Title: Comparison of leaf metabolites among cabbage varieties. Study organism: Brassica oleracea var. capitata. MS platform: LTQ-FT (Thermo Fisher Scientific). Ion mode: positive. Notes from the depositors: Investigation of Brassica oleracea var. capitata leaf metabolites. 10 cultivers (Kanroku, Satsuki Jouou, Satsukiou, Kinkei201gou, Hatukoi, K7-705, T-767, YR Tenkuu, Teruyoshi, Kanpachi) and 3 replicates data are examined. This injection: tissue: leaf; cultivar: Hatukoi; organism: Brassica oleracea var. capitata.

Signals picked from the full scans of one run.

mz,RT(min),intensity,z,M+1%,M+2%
551.333,33.34,7.8e3,-,-,-
541.280,33.38,2.5e4,-,-,-
610.274,33.38,2.0e4,-,-,-
315.093,33.38,1.5e4,-,-,-
379.044,33.38,1.1e4,-,-,-
726.377,33.38,1.1e4,-,-,-
688.498,33.38,1.0e4,-,-,-
316.284,33.41,3.8e4,-,-,-
382.029,33.41,2.7e4,-,-,-
359.753,33.41,1.6e4,-,-,-
269.814,33.41,1.1e4,-,-,-
235.173,33.41,9.4e3,-,-,-
626.279,33.44,1.1e4,-,-,-
812.420,33.44,1.1e4,-,-,-
215.849,33.44,1.0e4,-,-,-
1495.810,33.47,1.6e4,-,-,-
381.035,33.50,3.3e4,-,-,-
640.286,33.50,1.0e4,-,-,-
657.263,33.50,8.8e3,-,-,-
381.026,33.50,8.2e3,-,-,-
378.017,33.50,7.6e3,-,-,-
266.232,33.54,4.0e4,-,-,-
308.000,33.54,1.7e4,-,-,-
382.029,33.57,2.6e4,-,-,-
380.037,33.57,1.7e4,-,-,-
843.453,33.57,1.4e4,-,-,-
611.265,33.57,7.9e3,-,-,-
381.035,33.60,3.6e4,-,-,-
551.351,33.60,3.4e4,-,-,-
198.185,33.60,1.2e4,-,-,-
315.092,33.63,1.7e4,-,-,-
223.473,33.63,1.2e4,-,-,-
1118.764,33.63,1.2e4,1,70,-
1102.620,33.63,1.0e4,-,-,-
612.289,33.66,8.0e3,-,-,-
539.612,33.69,1.6e4,-,-,-
249.206,33.69,1.5e4,-,-,-
224.185,33.69,1.5e4,-,-,-
608.267,33.69,1.2e4,-,-,-
382.029,33.73,2.0e4,-,-,-
